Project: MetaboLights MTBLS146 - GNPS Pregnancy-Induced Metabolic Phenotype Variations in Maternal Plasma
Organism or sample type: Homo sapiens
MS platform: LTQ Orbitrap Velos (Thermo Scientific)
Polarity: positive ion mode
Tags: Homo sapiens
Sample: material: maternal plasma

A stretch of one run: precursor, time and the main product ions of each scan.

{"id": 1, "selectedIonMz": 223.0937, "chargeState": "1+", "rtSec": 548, "peaks": {"205.062": 100,"190.973": 86,"165.169": 35,"178.156": 25,"179.156": 19,"177.093": 19,"195.036": 18,"163.170": 16,"149.076": 14,"204.218": 13,"166.163": 10,"207.130": 9,"209.031": 7,"193.175": 7,"192.196": 7,"151.017": 6,"164.211": 5,"180.203": 5}}

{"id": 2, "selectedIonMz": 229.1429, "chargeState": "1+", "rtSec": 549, "peaks": {"211.116": 100,"147.050": 46,"129.100": 40,"197.062": 12,"193.097": 10,"111.080": 8,"211.902": 4,"141.096": 4,"201.166": 3,"183.115": 3,"187.208": 2,"144.993": 2,"185.114": 2,"71.067": 1,"199.173": 1,"186.098": 1,"214.189": 1,"159.128": 1}}

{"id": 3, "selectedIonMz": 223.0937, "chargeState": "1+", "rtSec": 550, "peaks": {"205.027": 100,"191.019": 89,"165.144": 41,"178.130": 22,"177.134": 21,"179.092": 18,"195.069": 16,"163.094": 16,"209.005": 15,"149.109": 14,"204.020": 11,"193.084": 10,"167.146": 8,"181.149": 7,"166.165": 7,"207.075": 6,"151.148": 5,"187.150": 5}}

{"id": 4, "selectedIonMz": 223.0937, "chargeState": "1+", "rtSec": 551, "peaks": {"205.059": 100,"191.023": 79,"165.151": 32,"178.137": 18,"179.096": 15,"163.143": 12,"204.081": 11,"195.059": 10,"149.112": 9,"166.214": 8,"207.080": 8,"209.115": 8,"180.167": 7,"181.204": 7,"151.068": 6,"187.051": 6,"167.204": 5,"193.104": 5}}

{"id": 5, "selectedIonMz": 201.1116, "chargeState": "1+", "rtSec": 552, "peaks": {"183.094": 100,"129.086": 82,"111.096": 24,"169.029": 8,"147.083": 6,"184.166": 5,"155.119": 5,"173.202": 4,"101.138": 3,"171.032": 3,"186.215": 3,"165.215": 2,"157.101": 2,"159.175": 1,"145.121": 1,"185.184": 1,"137.146": 1,"129.971": 1}}

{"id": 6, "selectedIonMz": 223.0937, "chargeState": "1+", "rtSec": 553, "peaks": {"205.066": 100,"190.994": 99,"165.158": 27,"177.171": 18,"204.248": 17,"163.210": 14,"179.184": 14,"195.040": 13,"149.086": 13,"209.000": 9,"207.071": 8,"167.125": 8,"193.106": 8,"151.025": 7,"181.135": 7,"180.205": 6,"164.148": 5,"194.031": 5}}

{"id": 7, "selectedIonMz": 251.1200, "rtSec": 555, "peaks": {"223.003": 100,"219.006": 23,"233.091": 11,"204.998": 8,"207.029": 5,"191.007": 5,"209.069": 3,"237.078": 3,"206.121": 2,"193.161": 2,"215.236": 1,"189.129": 1,"195.188": 1,"175.105": 1,"219.813": 1}}

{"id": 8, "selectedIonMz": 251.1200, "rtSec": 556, "peaks": {"223.030": 100,"219.009": 19,"233.157": 13,"204.990": 8,"208.931": 5,"191.011": 4,"207.068": 4,"237.050": 3,"215.150": 2,"175.120": 1,"206.232": 1,"193.240": 1}}

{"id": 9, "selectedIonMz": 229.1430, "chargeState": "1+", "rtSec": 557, "peaks": {"211.116": 100,"147.083": 39,"129.101": 35,"197.041": 14,"193.114": 12,"111.100": 6,"141.119": 5,"201.074": 4,"70.087": 4,"183.071": 3,"101.065": 3,"185.078": 2,"186.141": 2,"187.189": 2,"199.111": 2,"213.090": 1}}

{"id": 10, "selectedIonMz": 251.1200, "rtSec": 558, "peaks": {"222.986": 100,"218.988": 19,"233.066": 10,"204.930": 8,"207.025": 5,"190.953": 4,"208.995": 3,"221.093": 2,"237.053": 2,"147.099": 1}}

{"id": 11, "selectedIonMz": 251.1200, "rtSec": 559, "peaks": {"223.029": 100,"218.998": 17,"205.008": 10,"233.179": 10,"207.068": 4,"209.016": 4,"191.023": 4,"206.128": 2,"147.072": 1,"237.102": 1,"193.170": 1,"221.038": 1,"208.194": 1}}

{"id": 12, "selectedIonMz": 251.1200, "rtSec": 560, "peaks": {"222.997": 100,"218.962": 19,"233.114": 12,"204.985": 12,"207.015": 4,"190.981": 4,"208.972": 3,"147.109": 2,"236.821": 2,"206.007": 2,"193.099": 1,"177.026": 1}}

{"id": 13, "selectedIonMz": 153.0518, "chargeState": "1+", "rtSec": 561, "peaks": {"121.062": 100,"135.100": 83,"125.070": 44,"107.121": 16,"93.107": 13,"111.128": 12,"136.142": 10,"139.083": 9,"97.107": 5,"122.989": 4,"119.068": 1}}

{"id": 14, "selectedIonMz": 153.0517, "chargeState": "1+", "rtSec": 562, "peaks": {"121.063": 100,"135.097": 68,"125.061": 36,"107.089": 11,"111.123": 11,"139.095": 9,"136.092": 8,"109.105": 4,"123.110": 3,"117.079": 1,"137.093": 1}}

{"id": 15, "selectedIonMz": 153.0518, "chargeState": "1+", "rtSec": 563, "peaks": {"121.086": 100,"135.086": 71,"125.098": 34,"111.147": 12,"107.116": 12,"93.098": 10,"109.120": 9,"136.144": 7,"139.143": 7,"123.119": 4,"117.100": 2,"81.108": 1,"144.169": 1,"122.154": 1}}

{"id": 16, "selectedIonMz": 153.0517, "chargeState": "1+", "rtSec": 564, "peaks": {"121.047": 100,"135.078": 74,"125.048": 36,"111.093": 17,"107.099": 14,"93.065": 11,"136.057": 6,"138.999": 6,"95.093": 6,"123.101": 5,"97.069": 4,"117.112": 2,"91.126": 2,"110.119": 1,"57.057": 1,"112.121": 1}}

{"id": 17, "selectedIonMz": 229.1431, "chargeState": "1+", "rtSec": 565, "peaks": {"211.129": 100,"147.089": 43,"129.100": 36,"193.096": 11,"197.014": 10,"111.108": 7,"201.079": 5,"83.108": 5,"183.119": 4,"141.154": 4,"185.169": 3,"199.042": 2,"186.058": 1,"187.084": 1,"212.161": 1,"214.191": 1,"198.145": 1,"215.071": 1}}

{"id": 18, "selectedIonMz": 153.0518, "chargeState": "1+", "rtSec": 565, "peaks": {"121.056": 100,"135.058": 68,"125.072": 32,"107.084": 11,"93.081": 9,"139.036": 7,"136.111": 6,"83.070": 4,"123.034": 3,"110.101": 2,"117.137": 2,"123.947": 1}}

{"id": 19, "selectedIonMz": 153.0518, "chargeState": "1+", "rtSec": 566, "peaks": {"121.030": 100,"135.069": 72,"125.162": 36,"111.081": 16,"107.116": 14,"93.049": 10,"136.108": 9,"139.044": 8,"97.065": 5,"123.023": 4,"117.095": 2,"124.126": 2,"110.103": 2,"57.054": 1}}

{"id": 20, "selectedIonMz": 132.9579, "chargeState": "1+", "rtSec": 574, "peaks": {"88.940": 100,"101.025": 69,"105.082": 19,"86.122": 18,"87.070": 14,"88.067": 5,"89.960": 5,"115.087": 3,"91.097": 2,"119.080": 2,"100.039": 1,"103.107": 1,"97.111": 1}}

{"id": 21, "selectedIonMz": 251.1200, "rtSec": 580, "peaks": {"223.004": 100,"218.978": 15,"233.105": 10,"204.934": 6,"190.957": 5,"207.046": 5,"208.967": 3,"236.882": 2,"221.174": 1}}

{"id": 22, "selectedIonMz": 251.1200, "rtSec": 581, "peaks": {"222.997": 100,"219.016": 15,"233.106": 11,"207.016": 5,"191.037": 5,"204.963": 5,"209.009": 3,"237.018": 2,"174.127": 1}}

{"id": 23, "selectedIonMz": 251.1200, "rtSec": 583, "peaks": {"223.016": 100,"218.995": 14,"233.080": 11,"207.035": 5,"204.963": 5,"190.991": 4,"209.012": 4,"236.976": 2}}

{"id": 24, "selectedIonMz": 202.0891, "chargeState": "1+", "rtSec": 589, "peaks": {"185.036": 100,"113.073": 16,"139.078": 9,"156.085": 5,"76.030": 1}}

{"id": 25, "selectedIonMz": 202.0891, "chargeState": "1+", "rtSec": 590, "peaks": {"185.027": 100,"113.065": 17,"139.086": 8,"156.094": 5,"184.118": 2}}

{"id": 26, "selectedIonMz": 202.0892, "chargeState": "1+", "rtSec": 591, "peaks": {"185.079": 100,"113.080": 16,"139.075": 9,"156.104": 5,"76.065": 1}}

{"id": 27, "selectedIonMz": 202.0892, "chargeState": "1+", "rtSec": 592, "peaks": {"185.056": 100,"113.092": 16,"139.072": 9,"156.140": 5,"184.097": 2}}

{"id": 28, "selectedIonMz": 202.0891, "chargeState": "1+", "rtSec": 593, "peaks": {"185.064": 100,"113.094": 16,"139.105": 8,"156.109": 5,"184.096": 2,"142.168": 2}}

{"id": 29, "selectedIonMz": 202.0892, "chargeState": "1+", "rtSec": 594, "peaks": {"185.038": 100,"113.061": 16,"139.065": 9,"156.079": 5,"184.002": 2,"142.163": 2,"76.020": 1}}

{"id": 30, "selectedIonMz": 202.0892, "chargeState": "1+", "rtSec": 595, "peaks": {"185.059": 100,"113.082": 16,"98.126": 11,"139.079": 9,"156.101": 5,"142.177": 3,"76.042": 1}}

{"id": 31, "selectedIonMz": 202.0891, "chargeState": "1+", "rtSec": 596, "peaks": {"185.044": 100,"113.062": 17,"142.189": 13,"139.080": 9,"156.118": 6,"76.055": 1}}

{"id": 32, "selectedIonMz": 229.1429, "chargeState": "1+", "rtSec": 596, "peaks": {"211.154": 100,"147.078": 39,"129.102": 37,"193.135": 12,"197.147": 6,"111.116": 6,"141.130": 4,"185.068": 3,"101.134": 3,"201.115": 3,"183.029": 2,"199.066": 2,"187.140": 2,"186.088": 2,"214.144": 1,"117.052": 1,"99.021": 1}}

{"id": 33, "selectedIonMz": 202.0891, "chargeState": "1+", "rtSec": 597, "peaks": {"185.058": 100,"142.155": 30,"113.083": 16,"139.065": 8,"156.099": 5,"76.055": 1,"130.038": 1}}

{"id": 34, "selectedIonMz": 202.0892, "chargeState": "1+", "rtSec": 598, "peaks": {"185.059": 100,"142.178": 46,"113.064": 16,"98.130": 10,"139.086": 8,"156.110": 5,"146.156": 1,"170.129": 1,"76.027": 1,"130.106": 1}}

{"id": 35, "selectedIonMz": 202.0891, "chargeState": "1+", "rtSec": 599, "peaks": {"185.051": 100,"142.166": 52,"113.072": 15,"98.135": 11,"139.095": 9,"156.095": 5,"130.157": 2,"174.152": 1}}

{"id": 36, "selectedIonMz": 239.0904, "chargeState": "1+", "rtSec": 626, "peaks": {"179.064": 100,"221.079": 78,"193.072": 58}}

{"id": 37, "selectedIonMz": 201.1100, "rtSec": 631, "peaks": {"183.091": 100,"129.060": 86,"111.057": 25,"173.115": 9,"147.040": 8,"169.025": 8,"155.157": 4,"101.094": 4,"159.041": 3,"145.178": 3,"165.064": 3,"184.066": 2,"131.170": 2,"157.043": 2,"153.179": 2,"172.156": 1,"114.066": 1,"186.234": 1}}

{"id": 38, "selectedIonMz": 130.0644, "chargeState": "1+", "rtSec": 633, "peaks": {"84.081": 100,"102.102": 36,"87.055": 25,"112.112": 23,"86.066": 18,"74.106": 12,"98.112": 12,"85.033": 8,"58.043": 4,"98.996": 3,"91.123": 3,"55.910": 3,"69.047": 2,"95.099": 2,"110.033": 1}}

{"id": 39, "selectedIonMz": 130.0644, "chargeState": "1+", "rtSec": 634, "peaks": {"84.048": 100,"87.010": 23,"98.122": 15,"86.089": 14,"113.087": 9,"99.050": 9,"85.052": 6,"103.131": 3,"91.110": 2,"115.139": 1,"101.063": 1,"72.083": 1,"108.925": 1,"69.074": 1}}

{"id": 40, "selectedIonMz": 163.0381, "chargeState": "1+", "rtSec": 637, "peaks": {"133.066": 100,"135.042": 29,"107.121": 16,"131.063": 12,"149.143": 11,"134.070": 8,"145.043": 7,"121.106": 5,"131.938": 1,"150.114": 1,"117.045": 1,"136.125": 1}}

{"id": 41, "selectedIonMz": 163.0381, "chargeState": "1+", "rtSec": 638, "peaks": {"133.059": 100,"135.073": 24,"131.025": 13,"107.117": 12,"149.044": 10,"134.046": 6,"121.159": 6,"145.089": 5,"89.101": 5,"117.137": 2}}

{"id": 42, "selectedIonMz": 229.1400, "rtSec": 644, "peaks": {"211.132": 100,"147.047": 50,"129.050": 37,"151.084": 15,"193.168": 12,"197.086": 10,"201.113": 6,"111.046": 6,"187.228": 5,"105.107": 5,"83.068": 4,"185.066": 3,"186.105": 3,"141.107": 3,"212.135": 3,"173.196": 3,"183.125": 3,"202.138": 2}}

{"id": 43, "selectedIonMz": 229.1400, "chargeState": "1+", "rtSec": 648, "peaks": {"211.136": 100,"147.060": 42,"129.073": 37,"193.161": 12,"197.058": 11,"151.104": 8,"187.155": 6,"141.129": 5,"201.127": 5,"212.184": 4,"183.065": 4,"101.096": 3,"186.083": 3,"185.195": 3,"199.119": 1,"105.117": 1,"188.175": 1,"135.177": 1}}

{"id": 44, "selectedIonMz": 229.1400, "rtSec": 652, "peaks": {"211.136": 100,"147.069": 45,"129.107": 39,"193.083": 14,"201.108": 11,"197.132": 9,"111.151": 7,"187.173": 7,"151.170": 6,"212.180": 5,"141.167": 5,"185.108": 5,"183.209": 4,"101.115": 3,"186.167": 3,"169.145": 3,"202.212": 3,"105.141": 2}}

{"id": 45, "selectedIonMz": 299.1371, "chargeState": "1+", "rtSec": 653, "peaks": {"271.256": 100,"284.216": 28,"240.207": 22,"282.168": 18,"239.195": 18,"254.239": 17,"257.187": 17,"255.230": 16,"226.164": 13,"272.238": 11,"281.227": 10,"238.210": 8,"256.216": 8,"253.223": 7,"225.145": 6,"212.151": 6,"227.189": 5,"211.183": 5}}

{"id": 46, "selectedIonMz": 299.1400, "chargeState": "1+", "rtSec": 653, "peaks": {"271.227": 100,"284.221": 30,"240.213": 23,"257.218": 21,"254.197": 19,"239.185": 19,"255.219": 18,"282.215": 17,"226.163": 14,"272.211": 14,"281.239": 13,"212.187": 8,"198.115": 8,"238.164": 8,"225.159": 7,"256.252": 7,"253.189": 6,"211.156": 6}}

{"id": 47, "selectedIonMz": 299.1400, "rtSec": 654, "peaks": {"271.236": 100,"284.208": 27,"240.170": 21,"239.197": 19,"254.207": 17,"255.221": 17,"257.222": 16,"282.196": 16,"226.152": 13,"281.259": 12,"272.206": 11,"212.147": 7,"238.198": 7,"256.196": 7,"225.149": 7,"211.134": 6,"253.216": 6,"227.111": 6}}

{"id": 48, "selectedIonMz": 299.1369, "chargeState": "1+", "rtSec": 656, "peaks": {"271.199": 100,"284.174": 28,"240.170": 22,"239.150": 18,"257.202": 18,"255.192": 15,"282.183": 15,"254.174": 15,"226.118": 13,"281.188": 11,"272.194": 10,"256.149": 8,"212.137": 7,"225.112": 6,"253.165": 6,"238.172": 6,"211.113": 6,"227.150": 5}}

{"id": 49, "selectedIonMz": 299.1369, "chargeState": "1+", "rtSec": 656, "peaks": {"271.202": 100,"284.167": 27,"240.153": 25,"239.200": 21,"255.207": 18,"282.173": 17,"257.176": 17,"254.196": 17,"226.159": 14,"272.180": 13,"281.240": 13,"212.148": 8,"238.182": 8,"256.165": 7,"227.144": 7,"225.135": 6,"211.127": 6,"198.092": 6}}

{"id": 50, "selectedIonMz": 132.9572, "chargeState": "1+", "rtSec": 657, "peaks": {"105.075": 100,"88.969": 49,"101.011": 40,"88.032": 3,"90.056": 3,"103.040": 2,"118.994": 2,"115.072": 1}}

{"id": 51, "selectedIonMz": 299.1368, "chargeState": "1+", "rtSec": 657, "peaks": {"271.232": 100,"284.206": 25,"240.169": 20,"257.221": 19,"239.200": 18,"282.212": 18,"255.206": 17,"254.192": 16,"281.241": 13,"272.195": 12,"226.169": 12,"256.208": 8,"212.147": 7,"225.164": 7,"253.206": 7,"198.134": 6,"238.156": 6,"227.152": 5}}

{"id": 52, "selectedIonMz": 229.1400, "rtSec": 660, "peaks": {"211.132": 100,"147.161": 38,"129.110": 32,"197.160": 9,"193.103": 9,"212.218": 9,"187.094": 6,"183.148": 5,"141.108": 5,"194.187": 4,"201.105": 4,"202.156": 3,"169.183": 3,"71.094": 3,"199.100": 2,"176.136": 2,"185.067": 2,"145.163": 2}}

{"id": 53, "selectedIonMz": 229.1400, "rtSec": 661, "peaks": {"211.161": 100,"147.118": 44,"129.106": 40,"212.256": 14,"193.148": 13,"111.042": 9,"197.174": 8,"201.152": 7,"194.234": 4,"183.178": 4,"141.163": 4,"185.191": 4,"199.133": 2,"159.206": 2,"173.126": 2,"186.235": 2,"214.143": 2,"151.131": 1}}

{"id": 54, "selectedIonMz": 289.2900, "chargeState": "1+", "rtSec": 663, "peaks": {"106.129": 100,"107.135": 10,"271.337": 10,"102.137": 3}}

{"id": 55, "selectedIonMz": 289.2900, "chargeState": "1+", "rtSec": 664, "peaks": {"106.138": 100,"107.114": 11}}

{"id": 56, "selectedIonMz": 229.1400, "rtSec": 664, "peaks": {"211.122": 100,"147.033": 48,"129.074": 38,"193.092": 12,"212.170": 11,"197.096": 9,"194.152": 7,"201.091": 7,"111.121": 7,"187.064": 6,"183.179": 5,"141.185": 5,"176.195": 4,"173.164": 4,"159.180": 3,"179.185": 2,"145.155": 2,"101.126": 2}}

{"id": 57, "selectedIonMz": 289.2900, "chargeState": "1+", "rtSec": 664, "peaks": {"272.321": 100,"257.129": 42,"261.297": 33,"176.158": 33,"205.212": 32,"215.217": 32,"200.089": 32,"147.191": 24,"160.064": 20,"190.121": 18,"256.006": 17,"259.194": 15,"233.001": 14,"260.125": 13,"224.272": 11,"161.084": 10,"184.217": 10,"239.222": 8}}

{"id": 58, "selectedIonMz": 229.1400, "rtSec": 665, "peaks": {"211.120": 100,"129.082": 39,"147.052": 39,"194.167": 16,"212.175": 15,"176.163": 10,"193.145": 10,"111.050": 8,"187.214": 7,"197.076": 7,"201.167": 7,"183.004": 6,"198.871": 4,"173.122": 3,"117.073": 2,"186.076": 2,"169.211": 2,"209.190": 2}}

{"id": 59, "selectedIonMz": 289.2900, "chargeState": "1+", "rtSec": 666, "peaks": {"106.140": 100,"88.105": 43,"107.138": 10,"89.122": 4,"103.125": 2}}

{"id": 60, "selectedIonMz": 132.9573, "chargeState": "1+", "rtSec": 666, "peaks": {"105.086": 100,"88.981": 50,"101.014": 45,"87.091": 7,"88.105": 4,"90.016": 2,"115.099": 2}}

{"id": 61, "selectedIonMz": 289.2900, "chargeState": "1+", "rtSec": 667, "peaks": {"107.144": 100,"271.999": 21,"202.243": 5,"257.065": 5,"205.129": 3,"246.175": 2,"259.165": 1}}

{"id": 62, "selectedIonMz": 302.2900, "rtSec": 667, "peaks": {"201.152": 100,"285.269": 84,"132.095": 57,"202.150": 38,"183.154": 20,"104.107": 18,"246.277": 17,"173.155": 12,"131.124": 12,"228.246": 8,"158.160": 7,"103.095": 6,"176.144": 6,"207.144": 6,"220.212": 5,"155.123": 5,"150.112": 4,"141.145": 4}}

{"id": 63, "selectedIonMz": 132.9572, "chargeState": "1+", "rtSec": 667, "peaks": {"105.120": 100,"89.010": 52,"101.025": 50,"91.106": 11,"88.113": 3,"93.104": 3,"90.055": 1}}

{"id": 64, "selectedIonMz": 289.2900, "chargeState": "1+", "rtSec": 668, "peaks": {"106.129": 100,"271.337": 44,"107.120": 8,"226.267": 3,"103.138": 1}}

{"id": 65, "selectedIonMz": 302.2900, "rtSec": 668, "peaks": {"201.166": 100,"132.107": 75,"285.281": 65,"202.146": 42,"104.098": 26,"183.158": 19,"131.134": 18,"246.244": 15,"173.161": 12,"103.058": 10,"228.236": 10,"158.112": 9,"176.145": 7,"150.099": 6,"155.145": 4,"90.061": 4,"141.121": 4,"219.137": 4}}

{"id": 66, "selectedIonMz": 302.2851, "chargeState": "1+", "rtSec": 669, "peaks": {"201.152": 100,"132.132": 87,"285.273": 65,"202.168": 46,"104.106": 28,"131.151": 22,"183.163": 22,"173.156": 12,"103.087": 12,"158.134": 11,"228.262": 10,"176.155": 9,"150.165": 8,"220.212": 5,"155.106": 5,"90.089": 4,"159.175": 4,"141.115": 4}}

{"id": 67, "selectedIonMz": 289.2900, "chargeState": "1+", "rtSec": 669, "peaks": {"107.135": 100,"104.142": 3,"257.094": 3,"169.221": 2,"189.092": 2,"183.084": 2,"261.224": 1,"188.174": 1,"262.283": 1}}

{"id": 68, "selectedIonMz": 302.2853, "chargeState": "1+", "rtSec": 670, "peaks": {"201.182": 100,"132.134": 84,"285.261": 55,"202.160": 46,"104.114": 30,"183.160": 23,"131.111": 19,"246.299": 15,"158.171": 12,"103.127": 12,"173.149": 12,"176.194": 10,"228.260": 9,"150.121": 7,"141.126": 4,"155.142": 4,"219.161": 4,"90.088": 3}}

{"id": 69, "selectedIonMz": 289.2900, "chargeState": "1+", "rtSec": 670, "peaks": {"270.357": 100,"106.136": 52,"271.356": 30,"88.171": 21,"102.177": 10,"244.331": 7,"107.133": 5,"89.210": 3,"245.292": 2,"226.385": 1,"85.148": 1}}

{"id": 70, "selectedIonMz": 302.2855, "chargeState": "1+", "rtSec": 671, "peaks": {"201.138": 100,"132.090": 77,"285.242": 51,"202.151": 41,"104.073": 29,"284.337": 23,"183.169": 22,"131.142": 20,"246.280": 16,"173.144": 14,"158.152": 12,"103.054": 10,"176.105": 8,"228.171": 8,"150.111": 6,"155.122": 5,"220.191": 5,"219.170": 3}}

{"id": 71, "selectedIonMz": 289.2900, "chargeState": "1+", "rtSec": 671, "peaks": {"271.330": 100,"88.111": 76,"107.128": 19,"103.128": 3,"271.996": 3,"257.133": 1}}

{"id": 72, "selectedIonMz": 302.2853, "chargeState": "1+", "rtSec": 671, "peaks": {"201.146": 100,"132.097": 81,"285.274": 46,"202.140": 44,"104.089": 28,"131.097": 20,"183.182": 19,"246.285": 16,"173.128": 13,"158.170": 12,"103.083": 10,"228.254": 10,"176.165": 9,"150.107": 7,"155.129": 6,"220.211": 5,"141.091": 4,"116.136": 3}}

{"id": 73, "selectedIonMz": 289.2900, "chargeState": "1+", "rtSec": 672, "peaks": {"106.138": 100,"107.114": 6,"89.127": 2}}

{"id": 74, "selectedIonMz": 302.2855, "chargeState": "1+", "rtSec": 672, "peaks": {"201.148": 100,"132.109": 82,"285.282": 43,"202.160": 42,"104.093": 27,"183.138": 22,"131.128": 19,"246.257": 17,"103.099": 13,"173.114": 12,"158.160": 11,"176.175": 10,"228.225": 8,"150.146": 8,"220.267": 6,"155.087": 4,"90.127": 4,"115.110": 4}}
